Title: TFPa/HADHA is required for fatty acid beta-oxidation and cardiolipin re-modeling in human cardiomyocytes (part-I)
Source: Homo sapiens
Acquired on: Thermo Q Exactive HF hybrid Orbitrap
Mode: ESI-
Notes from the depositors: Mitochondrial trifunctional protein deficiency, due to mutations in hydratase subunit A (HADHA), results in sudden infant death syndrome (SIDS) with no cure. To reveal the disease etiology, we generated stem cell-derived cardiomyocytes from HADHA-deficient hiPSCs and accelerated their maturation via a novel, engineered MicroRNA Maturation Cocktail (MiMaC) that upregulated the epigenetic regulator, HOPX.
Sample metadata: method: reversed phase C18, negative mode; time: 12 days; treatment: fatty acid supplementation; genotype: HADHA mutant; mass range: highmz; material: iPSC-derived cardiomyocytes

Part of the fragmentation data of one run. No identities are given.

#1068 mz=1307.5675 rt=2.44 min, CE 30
75.9568 29.91, 85.8916 28.20, 91.0172 28.47, 304.2309 100.00, 654.9042 38.06, 671.2747 50.98, 711.5240 46.70

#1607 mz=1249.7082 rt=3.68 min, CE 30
87.0073 45.80, 253.8050 41.94, 290.0866 52.00, 292.8230 43.90, 295.3644 50.05, 304.2276 86.43, 304.2648 78.52, 312.0696 96.63, 369.2799 44.46, 1189.6697 100.00

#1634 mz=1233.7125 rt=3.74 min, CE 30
87.0073 100.00, 111.0559 11.08, 290.0885 78.71, 304.2518 68.21, 312.0699 96.63, 364.6972 13.07, 711.2852 22.41, 1151.6991 67.72, 1173.6805 65.92

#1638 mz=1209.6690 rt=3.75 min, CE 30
87.0074 67.24, 93.8936 10.84, 149.8942 10.47, 290.0886 100.00, 304.2331 43.55, 348.0469 10.75, 693.4425 11.58, 1151.6954 67.68

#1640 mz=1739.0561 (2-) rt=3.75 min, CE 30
87.0076 75.20, 138.0550 10.44, 290.0881 100.00, 291.0927 11.25, 304.2554 24.73, 439.4165 11.77, 711.1113 14.44, 1151.7017 52.29, 1152.7001 58.01, 1298.2739 13.27

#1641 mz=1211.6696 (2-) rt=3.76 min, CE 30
87.0070 26.46, 161.2501 22.99, 290.0895 100.00, 304.2566 78.61, 711.2218 27.05, 867.5467 20.43, 881.2053 23.89, 1151.6976 27.54, 1211.6617 42.80, 1778.6621 21.66

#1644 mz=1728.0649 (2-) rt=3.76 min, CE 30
87.0074 64.60, 248.8782 10.97, 290.0881 100.00, 291.0910 12.15, 304.2455 62.16, 714.4937 12.67, 1151.7032 66.31, 1152.7130 45.04, 1153.7162 11.93, 2770.5022 10.48

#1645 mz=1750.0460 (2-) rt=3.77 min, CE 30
87.0074 21.11, 290.0892 64.89, 304.2341 100.00, 304.2723 30.49, 714.2134 21.45, 1151.6686 20.08, 1152.7097 19.69, 1266.4679 21.57, 2091.8286 18.74, 2593.6384 18.81

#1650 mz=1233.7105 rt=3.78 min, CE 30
87.0074 100.00, 113.0233 8.24, 210.0381 25.85, 290.0885 57.47, 304.2551 33.89, 312.0692 97.71, 615.2013 8.25, 711.0289 10.24, 1151.7053 69.48, 1173.6888 80.57

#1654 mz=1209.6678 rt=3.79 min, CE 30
87.0077 73.00, 280.9621 20.74, 290.0887 100.00, 304.2573 60.94, 699.7321 18.08, 1151.7041 82.13

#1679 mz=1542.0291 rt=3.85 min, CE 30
115.9070 17.57, 279.2342 30.18, 281.2494 82.62, 304.2371 100.00, 377.4918 21.69, 454.8799 18.29, 494.5533 19.79, 745.5052 25.78, 795.5288 25.73, 1366.8301 22.60

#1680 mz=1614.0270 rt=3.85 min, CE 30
101.9043 13.64, 125.6514 14.77, 139.4600 13.38, 157.5962 14.15, 165.9557 14.64, 281.2484 100.00, 303.2345 59.13, 304.2388 82.76, 711.2549 22.63, 795.5129 21.26

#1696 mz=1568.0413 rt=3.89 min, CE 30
204.5533 11.31, 279.2321 79.00, 281.2486 100.00, 303.2315 12.26, 304.2565 44.31, 573.0341 12.13, 711.3228 19.46, 795.5182 12.01, 1450.4645 11.50, 1510.1318 12.02

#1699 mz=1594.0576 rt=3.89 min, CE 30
95.8681 16.36, 178.2387 18.04, 219.2465 20.56, 228.7038 18.12, 233.4221 18.87, 304.2367 100.00, 542.1033 17.63, 856.8618 21.85, 1239.7107 20.67

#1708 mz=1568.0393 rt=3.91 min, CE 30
279.2332 92.77, 280.2364 26.78, 281.2483 100.00, 282.2522 19.47, 303.2319 22.20, 304.2520 81.84, 490.0367 17.02, 771.5093 23.46, 795.5168 20.41, 796.5183 28.08

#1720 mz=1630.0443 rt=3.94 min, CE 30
75.0975 23.66, 122.8333 25.54, 252.1920 23.50, 303.2355 33.59, 304.2238 73.97, 304.2663 100.00, 345.2991 23.58, 714.3976 53.22, 857.5158 97.95, 863.0425 25.71

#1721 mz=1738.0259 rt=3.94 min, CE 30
78.9579 26.39, 152.9950 8.50, 223.0009 7.92, 241.0120 43.99, 255.2328 54.54, 303.2326 40.70, 304.2276 12.10, 304.2653 13.59, 857.3500 8.65, 857.5197 100.00

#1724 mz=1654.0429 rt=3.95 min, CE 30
138.1503 13.98, 158.3811 12.98, 294.4408 14.58, 304.2479 100.00, 714.3552 24.69, 744.3356 17.57, 857.5154 24.93, 1442.0839 16.31

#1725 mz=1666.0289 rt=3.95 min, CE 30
241.0143 34.45, 255.2332 36.89, 303.2338 23.05, 304.2493 100.00, 388.8678 20.84, 807.5075 83.30, 857.5182 43.48, 1047.7023 22.69, 1414.4985 23.36, 1498.0669 22.12

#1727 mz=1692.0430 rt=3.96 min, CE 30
78.9580 24.90, 241.0117 33.64, 253.2169 21.25, 255.2343 23.73, 264.6045 21.08, 304.2483 100.00, 418.5284 19.40, 711.2449 24.11, 833.5193 94.04, 857.5170 91.31

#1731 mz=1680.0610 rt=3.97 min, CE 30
92.3909 16.28, 231.9698 14.07, 251.1385 17.63, 304.2393 100.00, 335.4642 15.32, 340.0492 16.10, 714.3707 23.08, 857.5092 28.91, 858.5215 26.39, 1286.3641 17.00

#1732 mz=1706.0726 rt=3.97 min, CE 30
94.7684 18.23, 220.6557 16.33, 241.0091 20.76, 255.2312 19.32, 303.2321 17.08, 304.2379 77.29, 516.2180 17.30, 711.2786 20.92, 719.1514 17.26, 857.5157 100.00

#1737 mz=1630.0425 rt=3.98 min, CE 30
87.1836 34.45, 141.6209 33.94, 142.0465 35.21, 197.4422 36.13, 255.2327 45.29, 304.2290 100.00, 304.2694 77.49, 478.7487 34.72, 714.4243 53.66, 857.5187 75.05

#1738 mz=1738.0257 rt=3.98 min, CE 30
78.9578 21.59, 241.0120 36.33, 255.2322 73.00, 303.2319 55.42, 304.2327 34.18, 304.2669 31.81, 711.2440 26.95, 857.5121 66.75, 858.5139 100.00, 1341.8492 18.84

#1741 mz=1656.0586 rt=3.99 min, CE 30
97.1447 19.87, 142.0149 19.96, 304.2331 100.00, 434.5644 19.54, 714.4210 35.72, 857.5148 69.92, 883.5339 47.02, 1276.1195 20.68, 1338.5698 21.12, 1555.0355 21.01

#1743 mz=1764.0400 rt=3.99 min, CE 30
187.5756 21.17, 241.0118 27.81, 255.2331 25.02, 304.2365 100.00, 479.2421 21.53, 711.3111 22.58, 857.5222 33.11, 870.2140 20.80, 883.5347 41.87, 1390.5613 22.79

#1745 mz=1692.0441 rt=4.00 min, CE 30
78.9578 29.79, 152.9947 30.71, 241.0112 100.00, 255.2324 98.83, 281.2493 29.42, 303.2332 31.05, 304.2237 34.72, 304.2631 65.97, 833.5223 72.27, 857.5208 91.75

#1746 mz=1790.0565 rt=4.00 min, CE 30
78.9578 23.40, 152.9946 29.64, 241.0117 100.00, 281.2494 93.55, 303.2329 28.56, 304.2633 76.90, 714.3032 33.45, 883.5332 66.89, 884.5365 56.05, 1216.5115 17.48

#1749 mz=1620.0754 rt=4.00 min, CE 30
168.3484 22.49, 281.2475 100.00, 304.2326 81.69, 304.2679 25.98, 305.2476 28.42, 329.2523 23.18, 623.8629 20.00, 711.1877 24.32, 711.3137 24.79, 783.8125 22.50

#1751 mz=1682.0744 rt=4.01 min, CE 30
78.9577 22.90, 152.9950 15.82, 223.0010 7.28, 241.0121 34.47, 281.2490 55.81, 303.2333 30.35, 304.2412 12.82, 417.2440 8.54, 579.3003 8.03, 883.5355 100.00

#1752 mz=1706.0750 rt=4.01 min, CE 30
78.9576 20.50, 152.9948 15.88, 223.0006 9.52, 241.0121 41.89, 281.2484 62.06, 303.2326 27.08, 304.2647 4.35, 417.2427 10.88, 579.2958 9.70, 883.5361 100.00

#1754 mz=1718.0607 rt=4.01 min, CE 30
78.9577 43.55, 152.9952 34.01, 241.0116 83.79, 279.2327 28.39, 281.2480 57.67, 303.2328 36.18, 833.5199 93.12, 834.5243 76.37, 883.5377 96.92, 884.5405 100.00

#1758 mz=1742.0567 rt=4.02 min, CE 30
78.9578 23.71, 96.9685 18.31, 241.0121 62.99, 255.2334 19.90, 281.2484 29.88, 303.2329 21.18, 304.2537 87.45, 714.0755 28.59, 857.5236 89.65, 883.5347 100.00

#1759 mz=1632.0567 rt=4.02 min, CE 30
122.6043 43.31, 171.5035 54.35, 224.2582 44.46, 249.9470 55.32, 304.2621 100.00, 331.3884 57.03, 637.2099 47.61, 711.2498 66.65, 1524.5436 49.07

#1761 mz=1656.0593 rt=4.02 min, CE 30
108.4874 20.07, 139.9874 20.50, 256.2790 23.17, 281.2483 28.42, 304.2487 100.00, 345.5434 20.52, 714.1750 22.18, 833.5226 25.98, 883.5344 30.47, 1487.4172 22.74

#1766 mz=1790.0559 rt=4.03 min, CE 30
78.9579 55.47, 152.9947 16.32, 223.0018 16.43, 241.0123 74.90, 281.2472 100.00, 303.2334 51.95, 304.2440 90.28, 714.2554 32.81, 883.5274 94.14, 884.5369 89.01

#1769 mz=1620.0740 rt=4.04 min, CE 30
134.3627 16.43, 233.1042 16.52, 281.2484 63.92, 286.7166 16.81, 304.2495 100.00, 333.6179 16.13, 385.3844 14.97, 875.6939 20.43

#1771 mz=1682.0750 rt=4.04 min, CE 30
78.9578 18.51, 152.9946 13.65, 223.0003 4.69, 241.0120 35.30, 281.2486 47.29, 303.2332 34.40, 304.2305 9.14, 417.2421 10.92, 579.2910 9.61, 883.5364 100.00

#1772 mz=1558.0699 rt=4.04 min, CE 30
90.3521 18.10, 141.3777 23.32, 174.7940 18.25, 253.2421 18.64, 281.2486 35.11, 304.2297 64.60, 304.2704 35.45, 883.5376 100.00

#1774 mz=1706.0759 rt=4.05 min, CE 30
76.7646 14.65, 78.9577 19.27, 198.0039 17.09, 234.2565 14.71, 238.5133 14.27, 241.0122 51.71, 281.2495 24.61, 304.2291 49.49, 883.5432 96.44, 884.5382 100.00

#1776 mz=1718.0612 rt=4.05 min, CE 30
78.9577 21.11, 241.0122 33.74, 281.2505 38.35, 304.2318 100.00, 714.3306 24.41, 833.5244 24.30, 834.5408 23.32, 883.5357 25.83, 884.5266 29.42, 1466.4976 24.38

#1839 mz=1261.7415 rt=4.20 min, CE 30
87.0075 26.93, 290.0870 26.42, 304.2359 84.08, 312.0691 100.00, 430.3872 24.55, 708.3411 23.88, 711.1393 27.64, 725.9109 24.56, 768.3407 24.83, 1201.7217 33.52

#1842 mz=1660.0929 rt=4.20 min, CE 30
78.9576 20.35, 241.0112 33.54, 281.2497 78.32, 304.2540 100.00, 305.2502 25.66, 346.7611 20.90, 713.3701 31.54, 885.5486 66.75, 886.5533 41.60, 1190.8534 22.71

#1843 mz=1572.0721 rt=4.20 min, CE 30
112.0534 9.69, 169.9075 11.35, 251.2319 9.72, 281.2493 100.00, 282.2515 14.87, 283.2623 11.83, 294.5303 12.61, 304.2395 47.44, 304.2762 10.49, 1563.0483 10.25

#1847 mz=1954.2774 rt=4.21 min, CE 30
74.0109 20.13, 87.0073 43.90, 107.7915 24.17, 290.0907 30.37, 304.2409 100.00, 711.2380 24.33, 1161.8375 22.86, 1179.7363 26.05, 1477.0869 30.15, 1608.8739 27.12

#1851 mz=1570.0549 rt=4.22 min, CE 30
82.8929 4.83, 121.2138 5.26, 143.8219 6.43, 161.3821 6.32, 281.2483 100.00, 304.2582 31.96, 430.4037 5.63, 773.5353 26.64

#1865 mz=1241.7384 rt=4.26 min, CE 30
113.0235 48.02, 304.2469 90.14, 385.9548 19.43, 435.8983 22.53, 477.5142 20.61, 592.8445 21.18, 1171.1722 22.83, 1241.7244 100.00

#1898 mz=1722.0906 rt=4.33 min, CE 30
78.9578 15.58, 241.0128 29.39, 255.2330 26.05, 281.2487 68.85, 304.2337 56.59, 305.2477 25.98, 714.2830 26.10, 835.5294 49.17, 885.5476 100.00, 886.5538 20.02

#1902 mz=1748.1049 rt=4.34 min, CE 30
78.9576 18.87, 95.9179 15.15, 108.0612 15.38, 241.0125 53.76, 255.2324 15.64, 281.2484 68.46, 304.2439 78.08, 331.2652 21.30, 835.5345 81.40, 911.5657 100.00

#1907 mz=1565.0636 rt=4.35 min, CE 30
185.0488 28.71, 283.2638 29.25, 304.2381 100.00, 428.5668 27.64, 523.6098 26.83, 711.2505 49.02, 726.6406 26.29, 835.5399 49.00, 1085.8497 26.29, 1384.0350 28.44

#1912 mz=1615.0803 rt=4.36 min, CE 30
70.6679 27.00, 87.5651 24.17, 88.7460 26.29, 97.3515 26.39, 236.6526 23.38, 304.2310 100.00, 566.5865 36.23, 835.5338 50.63, 863.4713 28.52

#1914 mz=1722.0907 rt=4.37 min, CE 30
78.9579 19.25, 152.9948 21.92, 241.0110 36.28, 255.2328 19.79, 281.2491 53.61, 283.2647 17.44, 305.2493 21.67, 835.5349 79.00, 885.5516 100.00, 886.5551 10.55

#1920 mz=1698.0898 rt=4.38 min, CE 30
78.9580 27.34, 152.9951 32.45, 241.0130 36.60, 255.2325 23.52, 281.2486 100.00, 304.2554 74.32, 711.2603 23.49, 835.5352 36.18, 861.5535 73.39, 885.5501 33.72

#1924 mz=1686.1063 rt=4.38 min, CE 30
78.9579 10.90, 152.9952 9.69, 241.0125 33.59, 283.2662 37.92, 303.2336 27.05, 304.2314 35.69, 419.2601 11.96, 714.4880 11.33, 885.5511 100.00, 896.4224 8.15

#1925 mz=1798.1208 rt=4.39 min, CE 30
78.9574 27.66, 241.0126 30.83, 304.2275 48.78, 304.2609 46.75, 736.0930 25.88, 885.5460 40.53, 886.5429 44.04, 911.5458 28.64, 912.5659 100.00, 1061.7296 27.20

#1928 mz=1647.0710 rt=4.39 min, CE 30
71.5118 19.37, 159.1590 18.74, 304.2408 100.00, 437.4805 21.50, 711.2690 31.71, 885.5436 29.96, 886.5573 32.03, 1312.4103 22.62

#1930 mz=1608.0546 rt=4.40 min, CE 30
78.9579 13.62, 171.7334 8.99, 241.0102 16.69, 283.2638 40.58, 303.2334 20.25, 304.2507 45.56, 711.2070 9.83, 739.5800 9.88, 815.9170 10.39, 885.5544 100.00

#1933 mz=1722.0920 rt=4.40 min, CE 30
152.9952 46.31, 241.0121 88.67, 281.2492 42.70, 283.2642 90.97, 303.2330 37.94, 304.2314 40.19, 835.5328 86.52, 836.5406 71.24, 885.5523 97.07, 886.5508 100.00

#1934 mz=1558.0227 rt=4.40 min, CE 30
85.6102 22.44, 109.1421 19.25, 123.2729 24.28, 167.8144 23.34, 223.7209 21.40, 258.2025 19.32, 304.2371 100.00, 711.2423 23.60, 843.2732 22.49, 885.5375 48.58

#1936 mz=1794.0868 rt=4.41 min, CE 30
139.5980 18.95, 174.9174 18.60, 241.0122 22.41, 283.2653 28.52, 304.2523 100.00, 714.1653 20.01, 837.7265 20.41, 885.5473 20.80, 886.5496 21.20, 1569.2195 20.40

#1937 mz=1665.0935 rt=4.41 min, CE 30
107.9715 14.29, 110.5449 14.69, 111.1661 16.04, 283.2637 23.97, 304.2393 100.00, 395.5309 16.36, 714.3006 31.86, 885.5466 68.26, 1028.1210 17.83

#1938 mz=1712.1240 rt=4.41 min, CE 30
190.7413 20.32, 241.0109 23.07, 283.2641 25.63, 303.2317 25.93, 304.2388 100.00, 304.2744 21.77, 362.9545 20.62, 812.5385 23.57, 886.5487 43.97, 1411.4650 24.67

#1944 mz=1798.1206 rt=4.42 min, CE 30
78.9577 53.27, 152.9947 42.43, 241.0124 84.77, 283.2643 96.48, 303.2307 51.56, 304.2604 35.06, 885.5538 100.00, 886.5519 66.21, 911.5740 77.10, 912.5709 78.86

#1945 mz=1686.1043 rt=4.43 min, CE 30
104.1702 24.08, 110.1157 21.18, 241.0110 30.91, 248.1331 21.57, 275.5058 28.27, 283.2646 42.87, 304.2345 100.00, 322.6179 22.34, 688.7151 22.14, 885.5546 42.82

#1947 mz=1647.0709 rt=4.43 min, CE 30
73.1317 21.26, 74.2990 20.06, 280.4966 21.48, 283.2629 34.67, 284.2115 23.02, 304.2524 100.00, 714.0773 27.34, 828.8534 29.54, 885.5498 45.78, 886.5468 90.14

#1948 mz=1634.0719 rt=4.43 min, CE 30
128.7440 13.28, 241.0127 22.91, 283.2636 74.37, 291.7245 13.29, 304.2572 59.47, 304.4286 16.02, 535.8314 13.70, 711.2697 22.13, 885.5538 100.00, 1092.2750 18.58

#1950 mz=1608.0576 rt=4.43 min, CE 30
78.9580 8.29, 152.9953 14.18, 223.0024 5.40, 241.0122 30.13, 283.2638 49.63, 303.2334 26.12, 304.2284 8.78, 419.2552 6.81, 885.5515 100.00, 1117.0781 5.44

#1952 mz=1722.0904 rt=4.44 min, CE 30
78.9578 13.43, 152.9942 21.37, 241.0117 31.91, 253.2164 12.74, 283.2651 51.95, 304.2313 30.81, 581.3077 10.89, 714.3176 11.91, 835.5275 70.65, 885.5536 100.00

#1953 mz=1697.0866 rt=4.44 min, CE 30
152.9949 29.69, 241.0121 54.93, 283.2645 84.23, 303.2348 52.34, 304.2545 62.94, 711.2683 22.46, 726.7387 17.40, 885.5522 89.45, 886.5562 100.00, 935.1996 17.49

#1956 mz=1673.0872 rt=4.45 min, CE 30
78.5800 17.54, 241.0115 31.10, 251.7934 20.37, 281.2487 23.05, 283.2650 28.42, 303.2311 20.70, 304.2377 83.89, 712.6682 35.72, 885.5455 100.00, 886.5505 78.91

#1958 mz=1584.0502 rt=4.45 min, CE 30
74.7000 21.53, 75.4770 19.89, 136.7915 22.69, 162.8691 25.56, 214.1513 24.73, 296.4516 22.69, 304.2329 100.00, 524.7012 26.07, 711.2137 31.42

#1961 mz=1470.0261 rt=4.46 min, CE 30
141.8420 16.48, 197.9045 15.47, 255.2331 100.00, 281.2494 88.53, 304.2417 89.84, 714.2300 18.29, 721.5048 24.30, 747.5212 24.74, 899.6879 16.05, 982.6225 16.32

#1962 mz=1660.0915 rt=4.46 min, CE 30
120.7386 24.66, 152.9951 25.71, 241.0122 40.04, 283.2661 39.75, 303.2322 24.13, 304.2611 87.45, 713.2558 41.89, 911.5578 94.29, 912.5714 100.00, 1371.5321 24.37

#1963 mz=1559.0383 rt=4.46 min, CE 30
70.0821 21.51, 152.9939 27.00, 185.4813 22.67, 243.8177 23.79, 283.2654 100.00, 304.2271 40.06, 304.2603 49.46, 328.5524 26.46, 626.6110 25.88, 1357.2819 26.83

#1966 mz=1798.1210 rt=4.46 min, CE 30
78.9577 33.91, 241.0118 100.00, 283.2646 63.82, 303.2330 25.61, 304.2528 64.94, 711.2908 25.56, 885.5443 29.59, 886.5416 70.26, 911.5619 72.90, 912.5645 69.19

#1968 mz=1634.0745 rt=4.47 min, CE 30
78.9576 10.73, 152.9948 8.86, 241.0123 24.35, 283.2641 37.13, 303.2326 27.08, 304.2351 10.27, 419.2544 10.31, 581.3101 8.55, 714.1862 4.29, 885.5525 100.00

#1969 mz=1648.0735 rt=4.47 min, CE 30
75.1034 16.39, 125.5439 18.18, 148.3194 16.04, 304.2506 100.00, 348.7865 15.73, 713.9069 32.54, 960.2515 16.83, 1382.7109 19.95, 1391.0286 17.41, 1580.1373 24.05

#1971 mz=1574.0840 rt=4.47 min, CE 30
94.2896 11.30, 208.5409 13.00, 273.2591 14.78, 281.2476 100.00, 304.2531 66.36, 333.2782 50.34, 711.2025 21.66, 825.5620 21.39

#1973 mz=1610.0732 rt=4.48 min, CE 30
78.9576 8.25, 90.7089 5.30, 241.0113 19.38, 279.2336 30.79, 281.2475 5.93, 283.2642 28.61, 304.2422 31.23, 714.2278 6.31, 714.3461 5.99, 861.5513 100.00

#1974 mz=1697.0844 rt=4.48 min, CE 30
78.9578 10.60, 152.9950 13.38, 241.0121 27.34, 283.2646 56.98, 303.2351 30.52, 304.2311 26.98, 419.2597 11.77, 711.3448 7.65, 885.5552 100.00, 1093.8326 7.98

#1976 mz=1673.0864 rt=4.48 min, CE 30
152.9954 35.77, 241.0120 79.25, 283.2652 100.00, 304.2270 43.02, 304.2650 55.52, 714.2542 28.74, 861.5454 63.48, 862.5540 81.01, 885.5582 29.81, 886.5444 39.94

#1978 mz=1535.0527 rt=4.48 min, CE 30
281.2494 100.00, 304.2316 69.53, 316.9704 19.13, 375.7820 18.82, 417.2439 19.74, 544.3906 17.91, 699.4947 27.69, 713.6015 23.14, 786.5421 26.71, 1488.1532 19.74

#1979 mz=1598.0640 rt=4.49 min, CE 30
137.8745 30.18, 152.9958 21.86, 155.7157 23.10, 281.2484 25.54, 295.2477 22.34, 304.2356 100.00, 328.5586 22.07, 538.1969 23.63, 669.6430 24.94, 711.2299 29.52

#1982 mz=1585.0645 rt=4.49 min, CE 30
78.9578 26.00, 131.3811 25.17, 152.9951 28.71, 157.7138 25.76, 283.2641 89.36, 304.2363 100.00, 711.2733 40.16, 749.5167 37.30, 836.5476 26.73, 1454.4120 26.90

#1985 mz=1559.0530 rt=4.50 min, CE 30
78.9577 42.14, 152.9949 54.83, 193.3780 14.26, 283.2644 100.00, 304.2607 52.88, 419.2563 21.81, 714.2708 20.97, 714.3936 14.71, 723.4970 47.90, 810.5253 45.29

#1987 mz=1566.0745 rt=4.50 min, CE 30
165.8312 20.10, 227.4911 20.80, 242.5085 21.26, 271.9860 21.44, 283.2640 38.75, 299.4238 23.32, 304.2482 100.00, 345.5441 23.01, 1019.4971 25.98, 1072.7852 26.81

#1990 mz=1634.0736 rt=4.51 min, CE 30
241.0132 14.69, 283.2647 16.86, 303.2332 16.66, 304.2246 33.03, 304.2653 29.42, 373.3541 10.30, 602.7096 11.35, 613.7446 12.26, 885.5460 100.00, 1301.8505 11.38

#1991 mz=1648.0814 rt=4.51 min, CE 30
83.0153 19.58, 147.3958 22.74, 283.2657 38.26, 304.2420 100.00, 420.0519 26.27, 654.8322 23.79, 711.2294 31.25, 738.0930 21.77, 934.0910 24.68

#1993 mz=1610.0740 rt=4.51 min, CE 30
241.0107 20.15, 279.2327 24.63, 283.2655 20.39, 304.2301 55.27, 424.2822 15.21, 437.3214 11.34, 713.8112 12.94, 713.9411 22.67, 861.5486 100.00, 1085.4567 14.66

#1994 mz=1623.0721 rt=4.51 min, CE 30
73.7146 21.95, 134.7465 20.97, 211.2483 23.60, 281.2491 25.71, 304.2361 100.00, 445.4849 22.18

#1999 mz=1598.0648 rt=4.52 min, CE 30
73.4508 12.21, 121.3412 14.04, 143.5028 17.25, 152.9939 15.22, 283.2630 28.47, 292.8175 12.90, 304.2514 100.00, 714.2236 21.31

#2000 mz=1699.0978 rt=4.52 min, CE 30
152.9948 25.51, 166.7558 23.91, 184.0272 22.71, 279.2334 23.25, 283.2644 84.67, 304.2380 100.00, 306.6193 23.01, 711.2515 33.50, 808.6964 24.02, 861.5479 77.10

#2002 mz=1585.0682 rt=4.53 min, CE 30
72.0282 49.29, 100.6608 49.66, 125.8386 46.44, 152.9947 49.12, 248.9915 53.81, 283.2633 72.56, 304.2665 100.00, 713.3085 52.88, 713.5404 60.35, 947.7833 55.37

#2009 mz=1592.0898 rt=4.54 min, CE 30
80.1478 42.77, 111.4364 44.24, 118.9830 49.12, 152.9948 58.40, 196.7017 50.44, 232.6009 48.58, 247.8134 53.71, 283.2644 97.27, 304.2283 100.00

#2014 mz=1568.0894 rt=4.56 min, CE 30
108.9585 26.32, 152.9949 96.83, 283.2645 49.00, 304.2314 100.00, 304.2678 33.54, 467.7141 29.81, 681.7903 28.49, 699.4971 53.52, 786.5361 38.84, 1236.4069 30.66

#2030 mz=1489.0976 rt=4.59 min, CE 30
78.9575 17.79, 152.9950 69.09, 279.2311 22.72, 283.2650 100.00, 304.2624 48.58, 419.2536 17.14, 699.4969 50.78, 786.5242 49.66, 1110.5834 15.16, 1301.1466 16.41

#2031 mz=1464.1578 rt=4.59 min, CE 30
78.9576 23.91, 168.0423 29.17, 304.2587 8.22, 687.5471 100.00, 711.2141 4.74

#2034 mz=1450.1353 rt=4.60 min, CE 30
78.9577 27.51, 168.0421 36.55, 304.2505 16.75, 687.5452 100.00, 712.1739 4.45

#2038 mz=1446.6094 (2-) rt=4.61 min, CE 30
78.9580 80.42, 168.0429 37.89, 283.2651 27.42, 304.2297 85.79, 304.2707 42.26, 687.5413 100.00, 714.2895 23.71, 1257.1984 23.68, 1304.4230 23.33, 2747.4785 23.66

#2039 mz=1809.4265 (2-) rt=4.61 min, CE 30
78.9579 22.33, 168.0426 23.97, 304.2511 19.19, 666.1511 4.37, 687.5449 100.00, 687.8471 4.33, 688.5517 39.97, 711.2262 7.15, 1431.4979 4.18
